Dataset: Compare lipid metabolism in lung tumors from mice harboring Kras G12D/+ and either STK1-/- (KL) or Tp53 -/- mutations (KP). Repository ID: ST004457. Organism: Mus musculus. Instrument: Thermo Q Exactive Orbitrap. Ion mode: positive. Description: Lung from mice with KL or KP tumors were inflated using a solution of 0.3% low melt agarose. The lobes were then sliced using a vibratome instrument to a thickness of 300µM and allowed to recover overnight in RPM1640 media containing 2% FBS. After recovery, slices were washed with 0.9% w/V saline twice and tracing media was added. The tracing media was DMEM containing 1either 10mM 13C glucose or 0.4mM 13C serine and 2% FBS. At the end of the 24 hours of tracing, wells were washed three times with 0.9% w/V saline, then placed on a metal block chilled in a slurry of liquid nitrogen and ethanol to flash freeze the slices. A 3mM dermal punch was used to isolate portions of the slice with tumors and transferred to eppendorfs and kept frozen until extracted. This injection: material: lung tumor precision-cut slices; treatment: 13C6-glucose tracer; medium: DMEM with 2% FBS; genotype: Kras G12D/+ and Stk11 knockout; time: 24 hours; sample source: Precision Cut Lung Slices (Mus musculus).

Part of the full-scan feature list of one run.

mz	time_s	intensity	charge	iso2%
1603.189	743	1.7e6	-	-
611.540	743	1.4e6	-	-
829.680	743	1.3e6	-	-
1467.063	743	1.0e6	-	-
1604.199	743	4.1e6	-	-
633.519	743	3.1e6	-	-
809.678	743	2.1e6	-	-
1516.074	743	1.8e6	1	-
873.709	743	1.8e6	1	91
847.643	743	1.4e6	1	78
807.607	743	1.4e6	-	-
1472.096	743	9.6e5	-	-
799.644	744	6.7e6	-	-
803.658	744	6.7e6	-	-
630.509	744	5.4e6	1	-
1552.128	744	4.5e6	1	-
805.664	744	4.4e6	1	70
1626.146	744	4.3e6	1	48
870.754	744	3.9e6	-	-
745.621	744	2.9e6	1	-
813.690	744	2.4e6	-	-
804.592	744	2.3e6	1	-
1542.089	744	2.2e6	1	103
815.698	744	1.9e6	-	-
817.704	744	1.7e6	-	-
680.525	744	1.5e6	-	-
850.654	744	1.1e6	-	-
651.535	744	3.3e6	1	-
1584.097	744	3.1e6	1	52
814.535	744	2.4e6	1	-
1526.113	744	2.1e6	1	108
778.564	744	1.9e6	-	-
799.605	744	1.8e6	-	-
1608.217	744	1.2e6	1	-
613.482	744	1.1e6	-	-
801.651	745	7.2e6	-	-
800.559	745	3.5e6	1	-
1605.204	745	3.4e6	1	-
1562.150	745	2.9e6	1	66
1582.209	745	1.6e6	-	-
634.522	745	1.4e6	-	-
1593.166	745	1.3e6	-	-
840.575	745	1.3e6	-	-
819.630	745	9.6e5	-	-
927.812	745	9.1e5	-	-
762.543	745	7.7e6	1	-
1580.199	745	3.9e6	-	-
1537.139	745	3.0e6	1	60
1519.092	745	1.9e6	1	-
776.617	745	1.7e6	-	-
1544.163	746	9.4e6	1	108
1602.147	746	9.1e6	1	42
751.595	746	6.7e6	1	12
825.651	746	2.2e6	-	-
822.642	746	1.9e6	-	-
824.647	746	1.9e6	-	-
1584.217	746	1.2e6	-	-
1536.187	746	1.1e6	-	-
832.582	746	5.7e6	1	-
793.623	746	4.5e6	-	-
1534.175	746	2.8e6	-	-
1551.195	746	2.3e6	-	-
826.654	746	2.0e6	-	-
818.626	746	1.7e6	-	-
1587.242	746	9.6e5	-	-
797.637	747	5.5e6	-	-
1549.187	747	5.2e6	-	-
1581.203	747	4.1e6	-	-
780.591	747	3.4e6	1	-
827.658	747	2.1e6	1	-
1467.154	747	1.5e6	-	-
1522.114	747	1.2e6	-	-
1538.196	747	1.1e6	-	-
1610.237	747	1.1e6	-	-
1517.132	747	9.6e5	-	-
800.647	747	5.6e6	-	-
860.616	747	4.7e6	1	-
731.618	747	2.0e6	-	-
606.509	747	1.8e6	-	-
806.605	747	1.5e6	-	-
802.654	748	6.6e6	-	-
804.660	748	3.6e6	-	-
1560.097	748	3.5e6	1	66
1503.118	748	3.0e6	1	36
724.593	748	2.6e6	-	-
734.626	748	2.4e6	-	-
823.644	748	1.2e6	-	-
589.483	748	1.1e6	-	-
1540.205	748	1.0e6	-	-
1488.174	748	8.8e5	1	-
798.640	748	5.6e6	-	-
728.608	748	4.9e6	1	102
1478.154	748	4.4e6	1	-
732.621	748	4.0e6	-	-
1535.183	748	2.6e6	-	-
1494.088	748	2.4e6	1	56
1492.075	748	1.4e6	1	-
607.512	748	1.4e6	-	-
784.608	748	1.3e6	-	-
1311.852	748	1.0e6	1	-
1486.121	749	8.1e6	1	-
1452.137	749	4.0e6	1	-
726.600	749	3.4e6	1	-
829.663	749	1.1e6	-	-
819.572	749	1.0e6	-	-
1436.143	749	9.2e6	1	-
1512.097	749	6.7e6	1	47
627.535	749	6.4e6	1	11
794.626	749	3.5e6	-	-
790.536	749	3.3e6	-	-
773.614	749	2.7e6	-	-
1502.111	749	2.1e6	-	-
725.597	749	1.5e6	-	-
1462.121	750	2.7e6	1	107
1337.867	750	2.7e6	1	43
1530.143	750	2.7e6	1	71
756.593	750	1.5e6	1	-
627.508	750	1.1e6	-	-
609.519	750	1.0e6	-	-
585.519	750	5.3e6	1	-
1466.148	750	1.5e6	-	-
550.482	751	3.9e6	1	-
603.535	751	2.9e6	1	-
886.631	751	2.8e6	1	-
791.539	751	1.9e6	-	-
844.585	751	1.6e6	-	-
1516.209	751	1.3e6	1	-
582.509	751	8.9e6	1	11
547.472	751	7.3e6	1	-
1488.135	751	4.7e6	1	45
766.538	751	2.7e6	-	-
1451.202	751	1.0e6	1	-
780.553	751	9.6e5	-	-
811.658	752	7.3e6	-	-
656.525	752	6.7e6	1	14
728.560	752	5.2e6	1	-
790.576	752	2.1e6	-	-
1528.124	752	1.5e6	-	-
1519.223	752	1.1e6	-	-
741.526	752	1.1e6	-	-
774.633	752	9.3e5	-	-
735.640	752	8.6e6	1	68
732.631	752	8.0e6	-	-
733.634	752	7.7e6	-	-
743.667	752	6.3e6	1	102
731.628	752	6.1e6	-	-
1454.151	752	5.5e6	1	43
747.681	752	5.3e6	1	67
1532.193	752	5.3e6	1	48
782.606	752	5.0e6	1	-
739.654	752	4.6e6	1	109
729.621	752	4.1e6	-	-
728.618	752	4.0e6	-	-
829.678	752	3.7e6	1	27
740.558	752	3.1e6	1	-
1555.192	752	2.9e6	-	-
537.535	752	2.4e6	1	-
714.544	752	1.8e6	-	-
751.694	752	1.8e6	-	-
818.569	752	1.4e6	-	-
771.637	752	1.2e6	-	-
753.700	752	1.0e6	-	-
734.637	753	7.6e6	-	-
730.624	753	7.3e6	-	-
742.573	753	6.5e6	1	-
1556.199	753	5.1e6	1	-
1480.167	753	4.0e6	1	58
659.535	753	4.0e6	1	-
727.614	753	3.3e6	-	-
719.545	753	1.9e6	-	-
742.538	753	1.1e6	-	-
782.642	753	9.8e5	-	-
1536.211	753	9.5e5	-	-
1561.206	753	8.9e5	-	-
858.599	754	1.4e6	1	-
653.550	754	1.2e6	-	-
726.611	754	3.3e6	-	-
1499.214	754	2.1e6	1	-
741.594	754	1.1e6	-	-
861.669	754	1.0e6	-	-
825.773	754	9.9e5	-	-
777.610	755	9.0e6	1	-
678.544	755	3.2e6	1	-
758.604	755	2.2e6	1	-
1457.162	755	1.5e6	1	-
1497.198	755	1.1e6	-	-
778.576	755	3.0e6	1	-
1554.188	755	2.7e6	-	-
862.786	755	2.6e6	1	-
1512.136	755	2.3e6	-	-
812.544	755	1.9e6	1	-
684.203	755	1.8e6	1	-
970.719	755	1.7e6	1	-
731.692	755	1.3e6	1	-
803.578	755	9.1e5	-	-
764.677	756	5.7e6	1	20
764.559	756	3.9e6	1	-
827.780	756	3.3e6	-	-
865.795	756	3.1e6	1	-
871.757	756	2.3e6	1	-
